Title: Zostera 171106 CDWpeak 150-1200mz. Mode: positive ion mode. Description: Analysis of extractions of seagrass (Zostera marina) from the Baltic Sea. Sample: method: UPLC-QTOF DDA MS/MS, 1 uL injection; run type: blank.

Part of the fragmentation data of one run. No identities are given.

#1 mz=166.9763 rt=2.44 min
pic 150.048 intensité 13
pic 151.029 intensité 13
pic 151.037 intensité 43
pic 153.030 intensité 9
pic 155.974 intensité 100

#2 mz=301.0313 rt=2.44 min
pic 168.027 intensité 44
pic 172.097 intensité 46
pic 172.132 intensité 54
pic 172.868 intensité 60
pic 173.862 intensité 54
pic 191.958 intensité 100
pic 217.002 intensité 57
pic 217.860 intensité 98
pic 217.983 intensité 57
pic 218.875 intensité 41
pic 219.867 intensité 40
pic 220.886 intensité 59
pic 241.124 intensité 51
pic 249.165 intensité 43
pic 250.144 intensité 41
pic 256.177 intensité 47
pic 259.899 intensité 44
pic 262.858 intensité 54
pic 263.869 intensité 54
pic 264.993 intensité 43
pic 282.059 intensité 66
pic 288.169 intensité 84

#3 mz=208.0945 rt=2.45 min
pic 155.974 intensité 9
pic 166.089 intensité 18
pic 166.958 intensité 83
pic 167.976 intensité 12
pic 168.050 intensité 14
pic 168.955 intensité 24
pic 168.975 intensité 18
pic 168.982 intensité 12
pic 169.010 intensité 7
pic 169.033 intensité 7
pic 169.976 intensité 100
pic 169.990 intensité 29
pic 170.105 intensité 6
pic 175.080 intensité 8
pic 184.086 intensité 8
pic 188.107 intensité 6
pic 189.120 intensité 6
pic 191.126 intensité 8
pic 192.032 intensité 6
pic 192.084 intensité 9
pic 205.192 intensité 9

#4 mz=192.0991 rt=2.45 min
pic 151.034 intensité 49
pic 151.954 intensité 26
pic 151.979 intensité 23
pic 152.958 intensité 37
pic 152.967 intensité 55
pic 152.978 intensité 23
pic 153.947 intensité 21
pic 153.954 intensité 23
pic 153.963 intensité 13
pic 153.969 intensité 16
pic 154.963 intensité 100
pic 154.975 intensité 61
pic 154.986 intensité 18
pic 154.992 intensité 24
pic 155.021 intensité 11
pic 155.030 intensité 16
pic 161.958 intensité 14
pic 163.103 intensité 13
pic 172.962 intensité 29
pic 172.977 intensité 20

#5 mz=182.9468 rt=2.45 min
pic 151.037 intensité 95
pic 165.048 intensité 73
pic 165.925 intensité 100
pic 168.115 intensité 55
pic 178.992 intensité 91

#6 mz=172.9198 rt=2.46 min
pic 153.964 intensité 4
pic 154.962 intensité 4
pic 155.967 intensité 3
pic 155.989 intensité 3
pic 158.002 intensité 100
pic 158.954 intensité 5
pic 158.964 intensité 16

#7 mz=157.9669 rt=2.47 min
pic 151.811 intensité 100

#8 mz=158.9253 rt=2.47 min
pic 157.996 intensité 16
pic 158.005 intensité 42
pic 158.041 intensité 1
pic 158.066 intensité 2
pic 158.096 intensité 100
pic 158.129 intensité 3
pic 158.154 intensité 6
pic 158.166 intensité 1
pic 158.960 intensité 14
pic 159.007 intensité 8
pic 159.046 intensité 4
pic 159.063 intensité 1
pic 159.072 intensité 1
pic 159.084 intensité 4
pic 159.097 intensité 26
pic 159.109 intensité 5
pic 159.118 intensité 2

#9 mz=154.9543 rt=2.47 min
pic 153.160 intensité 100

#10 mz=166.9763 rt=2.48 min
pic 149.965 intensité 17
pic 151.028 intensité 26
pic 151.034 intensité 19
pic 151.078 intensité 15
pic 151.979 intensité 14
pic 152.959 intensité 11
pic 155.973 intensité 100
pic 155.982 intensité 14

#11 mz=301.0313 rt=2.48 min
pic 172.104 intensité 48
pic 172.961 intensité 26
pic 175.937 intensité 23
pic 186.881 intensité 23
pic 194.913 intensité 35
pic 198.984 intensité 26
pic 217.857 intensité 100
pic 219.953 intensité 95
pic 230.005 intensité 35
pic 230.872 intensité 32
pic 242.876 intensité 49
pic 244.116 intensité 26
pic 247.166 intensité 26
pic 248.146 intensité 40
pic 260.946 intensité 26
pic 263.860 intensité 55
pic 265.071 intensité 26
pic 266.994 intensité 27
pic 267.944 intensité 44
pic 267.962 intensité 62
pic 282.050 intensité 30
pic 295.300 intensité 25

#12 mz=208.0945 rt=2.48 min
pic 153.020 intensité 7
pic 155.965 intensité 6
pic 160.996 intensité 6
pic 166.959 intensité 100
pic 166.980 intensité 12
pic 166.993 intensité 6
pic 167.018 intensité 14
pic 167.974 intensité 10
pic 167.981 intensité 16
pic 168.015 intensité 6
pic 168.049 intensité 23
pic 168.975 intensité 9
pic 169.979 intensité 67
pic 170.960 intensité 5
pic 170.985 intensité 13
pic 171.022 intensité 6
pic 193.143 intensité 9

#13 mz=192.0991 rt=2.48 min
pic 151.950 intensité 23
pic 151.976 intensité 37
pic 151.984 intensité 18
pic 152.963 intensité 57
pic 152.972 intensité 25
pic 153.954 intensité 16
pic 154.968 intensité 100
pic 154.986 intensité 91
pic 178.987 intensité 21

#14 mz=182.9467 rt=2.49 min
pic 151.094 intensité 45
pic 155.103 intensité 80
pic 158.966 intensité 54
pic 165.921 intensité 100

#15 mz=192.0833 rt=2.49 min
pic 151.038 intensité 43
pic 151.944 intensité 11
pic 151.953 intensité 31
pic 151.981 intensité 11
pic 152.959 intensité 52
pic 152.969 intensité 15
pic 152.983 intensité 17
pic 153.948 intensité 18
pic 153.954 intensité 15
pic 153.964 intensité 27
pic 153.997 intensité 8
pic 154.968 intensité 100
pic 154.991 intensité 17
pic 155.022 intensité 9
pic 163.080 intensité 14
pic 174.954 intensité 12

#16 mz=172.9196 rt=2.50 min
pic 155.974 intensité 6
pic 158.002 intensité 100
pic 158.959 intensité 13
pic 158.967 intensité 12

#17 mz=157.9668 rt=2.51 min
pic 157.044 intensité 3
pic 157.051 intensité 12
pic 157.083 intensité 56
pic 157.960 intensité 2
pic 158.003 intensité 89
pic 158.096 intensité 100
pic 158.151 intensité 3
pic 158.160 intensité 1

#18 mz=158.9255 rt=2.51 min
pic 150.010 intensité 100
pic 150.122 intensité 91

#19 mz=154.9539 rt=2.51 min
pic 153.961 intensité 13
pic 154.000 intensité 100
pic 154.035 intensité 9
pic 154.066 intensité 9
pic 154.076 intensité 18
pic 154.083 intensité 58
pic 154.130 intensité 9
pic 154.157 intensité 10
pic 154.964 intensité 9
pic 154.971 intensité 15
pic 154.988 intensité 42
pic 154.997 intensité 93
pic 155.040 intensité 9
pic 155.070 intensité 12
pic 155.088 intensité 44
pic 155.100 intensité 26
pic 155.129 intensité 10
pic 155.157 intensité 72

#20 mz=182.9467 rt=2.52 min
pic 159.968 intensité 83
pic 165.988 intensité 74
pic 167.013 intensité 100
pic 168.983 intensité 64
pic 169.071 intensité 58

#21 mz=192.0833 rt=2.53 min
pic 154.971 intensité 100
pic 154.988 intensité 93

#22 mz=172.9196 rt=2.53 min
pic 153.955 intensité 5
pic 153.994 intensité 3
pic 154.962 intensité 4
pic 155.974 intensité 3
pic 156.963 intensité 4
pic 158.002 intensité 100
pic 158.962 intensité 15
pic 159.011 intensité 5

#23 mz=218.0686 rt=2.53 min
pic 155.005 intensité 54
pic 156.006 intensité 26
pic 158.071 intensité 30
pic 158.928 intensité 30
pic 159.023 intensité 51
pic 173.989 intensité 28
pic 176.960 intensité 99
pic 177.000 intensité 34
pic 177.009 intensité 62
pic 177.934 intensité 44
pic 179.113 intensité 32
pic 179.987 intensité 77
pic 180.992 intensité 40
pic 183.025 intensité 28
pic 184.059 intensité 28
pic 192.143 intensité 31
pic 200.005 intensité 100
pic 205.148 intensité 62

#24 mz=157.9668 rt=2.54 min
pic 156.082 intensité 100

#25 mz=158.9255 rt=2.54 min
pic 156.891 intensité 100

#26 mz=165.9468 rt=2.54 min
pic 149.988 intensité 11
pic 150.051 intensité 8
pic 151.017 intensité 11
pic 151.037 intensité 61
pic 155.974 intensité 100
pic 161.943 intensité 16
pic 162.865 intensité 8

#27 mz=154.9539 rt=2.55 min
pic 153.957 intensité 8
pic 153.998 intensité 20
pic 154.062 intensité 14
pic 154.069 intensité 4
pic 154.103 intensité 16
pic 154.150 intensité 5
pic 154.991 intensité 100
pic 155.086 intensité 37
pic 155.107 intensité 5
pic 155.125 intensité 3
pic 155.150 intensité 15
pic 155.158 intensité 8

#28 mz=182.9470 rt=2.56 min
pic 162.093 intensité 62
pic 162.100 intensité 71
pic 165.922 intensité 71
pic 167.009 intensité 100
pic 167.017 intensité 53

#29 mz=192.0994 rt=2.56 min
pic 154.968 intensité 70
pic 162.099 intensité 100

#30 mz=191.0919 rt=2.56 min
pic 152.964 intensité 82
pic 162.095 intensité 100
